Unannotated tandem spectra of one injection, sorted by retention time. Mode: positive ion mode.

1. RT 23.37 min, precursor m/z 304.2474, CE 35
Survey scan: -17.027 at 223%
mass/charge, abundance
96.9260, 3.1
122.9974, 6.5
142.0889, 51.9
182.9020, 5.4
186.1177, 3.5
187.9460, 5.3
191.0765, 5.4
199.0150, 14.3
201.1689, 3.6
202.1495, 4.4
202.9661, 4.3
214.0626, 11.1
222.9719, 4.5
232.2623, 4.8
233.1370, 3.9
238.0342, 3.1
241.1547, 8.7
247.3114, 4.7
257.8020, 20.6
260.1456, 7.5
262.9120, 16.1
269.0379, 6.3
280.8478, 7.0
286.2566, 100.0
287.0942, 57.1
294.8718, 14.9

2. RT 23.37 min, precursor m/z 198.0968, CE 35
mass/charge, abundance
66.9463, 16.0
68.9365, 61.9
70.8854, 15.2
72.0631, 19.8
79.0196, 27.1
80.9698, 42.7
81.8721, 8.4
82.9093, 88.2
85.1033, 8.1
85.9072, 23.7
93.0130, 44.5
94.9941, 56.7
96.0921, 10.0
96.9229, 100.0
98.9983, 4.6
99.9889, 40.6
106.9270, 58.0
109.0642, 9.2
110.0236, 8.3
111.0374, 43.1
114.0264, 39.9
120.9746, 65.5
123.0408, 5.9
124.0466, 6.2
125.0718, 21.8
128.0132, 38.9
135.0846, 17.5
138.9263, 9.9
142.1492, 11.8
156.1220, 13.0
156.9691, 6.5
163.1601, 19.0
169.9597, 10.4
175.2049, 5.3
179.9465, 59.7
180.9202, 10.3

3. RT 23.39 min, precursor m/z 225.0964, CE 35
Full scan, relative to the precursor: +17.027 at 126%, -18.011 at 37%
mass/charge, abundance
86.9031, 3.8
118.9492, 5.3
120.9147, 3.2
136.9252, 3.2
147.0537, 3.4
161.0098, 3.9
164.9765, 4.7
178.9963, 9.7
189.0152, 4.0
196.9704, 7.7
206.9299, 100.0
208.0084, 4.1
209.0706, 13.7

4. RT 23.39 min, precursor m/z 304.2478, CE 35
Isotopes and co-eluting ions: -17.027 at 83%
mass/charge, abundance
142.0500, 52.4
164.1508, 6.7
164.9398, 5.2
196.1869, 3.2
199.2524, 18.0
200.0487, 7.3
219.1858, 9.0
226.0928, 3.5
226.9358, 6.1
250.2292, 6.0
253.0620, 4.4
257.9517, 11.6
259.1953, 6.1
260.0689, 18.6
263.0907, 9.1
267.8155, 9.2
273.1127, 5.2
274.2859, 6.7
276.1863, 3.0
286.1582, 93.1
286.9464, 100.0

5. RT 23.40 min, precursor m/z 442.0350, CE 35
mass/charge, abundance
146.9773, 23.5
158.8261, 8.9
171.1327, 13.1
174.8528, 23.5
214.0857, 7.9
215.2392, 18.5
263.1674, 8.9
266.9067, 23.9
279.0544, 17.9
279.8685, 15.3
293.7848, 10.0
307.6843, 42.5
308.3135, 21.8
309.8104, 11.1
311.1006, 49.9
312.1077, 15.9
315.1662, 32.4
324.2116, 24.9
335.1782, 59.5
354.0507, 13.5
365.0336, 19.0
369.9968, 100.0
374.2856, 20.1
395.9637, 16.4
396.6868, 24.3
398.0135, 12.1
400.9468, 25.2
409.8471, 6.8
423.4131, 59.2
424.2458, 55.9

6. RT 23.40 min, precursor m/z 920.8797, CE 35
mass/charge, abundance
533.2120, 19.9
566.3927, 31.0
787.9023, 100.0

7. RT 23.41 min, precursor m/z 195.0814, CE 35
mass/charge, abundance
138.0311, 60.9
148.9970, 4.3
167.1145, 6.0
176.9725, 100.0

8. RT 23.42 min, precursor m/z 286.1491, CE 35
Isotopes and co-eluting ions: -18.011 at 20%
mass/charge, abundance
107.0634, 8.2
123.0096, 3.9
124.0098, 9.4
147.1784, 8.1
153.8883, 11.1
160.0680, 4.6
160.9242, 3.0
183.0225, 6.2
186.9906, 6.8
188.7889, 4.3
196.0789, 8.1
197.1524, 7.2
198.2279, 4.5
212.1605, 6.1
222.9818, 3.1
223.9529, 3.3
227.2738, 5.0
230.1599, 4.5
242.0759, 4.8
243.1866, 7.4
244.1347, 8.6
245.0461, 5.0
249.7793, 10.8
257.1927, 5.2
268.2844, 39.4
269.0238, 100.0
270.3183, 12.0
271.1783, 8.2
277.2884, 3.2

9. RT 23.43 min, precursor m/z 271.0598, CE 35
mass/charge, abundance
145.1803, 4.8
152.9663, 23.6
162.9558, 3.4
203.0440, 100.0
209.0419, 4.0
211.1456, 5.5
225.0311, 4.9
229.0262, 17.4
229.9168, 4.3
235.1624, 6.5
243.1910, 3.0
253.1600, 32.3

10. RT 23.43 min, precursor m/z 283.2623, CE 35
mass/charge, abundance
87.0280, 3.5
92.9756, 4.0
95.1300, 11.4
108.9854, 7.9
120.9021, 8.4
123.0994, 5.3
127.1720, 3.0
132.9882, 8.7
134.9758, 14.1
137.0141, 3.3
149.1182, 13.5
154.9727, 7.3
157.0018, 4.1
177.1646, 9.1
180.9755, 3.4
183.0048, 4.3
191.0539, 5.0
200.9853, 6.1
201.8977, 7.0
213.2098, 5.3
218.9505, 3.3
227.2031, 4.4
237.0668, 59.8
238.1045, 4.1
241.2017, 5.7
242.1596, 3.2
255.1631, 6.2
265.1995, 100.0
267.1481, 21.1
268.2498, 4.4

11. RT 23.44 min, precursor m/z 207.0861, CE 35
mass/charge, abundance
88.9685, 18.2
90.9942, 5.5
111.0129, 5.3
117.0259, 4.4
118.9270, 4.2
126.9365, 8.4
128.9853, 9.1
133.0011, 54.1
135.0331, 12.2
143.0937, 3.4
144.9949, 29.7
146.9187, 14.0
150.9800, 83.0
161.0646, 57.7
162.9917, 4.4
171.0050, 24.8
176.0576, 5.2
176.9475, 5.4
178.9646, 10.3
188.9698, 100.0
191.0929, 4.2

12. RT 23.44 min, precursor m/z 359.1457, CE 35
mass/charge, abundance
148.9637, 11.0
150.9926, 5.3
161.0179, 15.9
179.0399, 77.3
197.0709, 100.0
299.0750, 4.2
314.3103, 3.4
340.4014, 44.2
341.3118, 21.0

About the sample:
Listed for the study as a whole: Petroselinum crispum, blank sample
Instrument: LTQ-FT (Thermo Fisher Scientific)
Sample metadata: tissue: shoot; treatment: greenhouse grown, 15N labeled; cultivar: Paramount
Study: LC-MS analysis of parsley
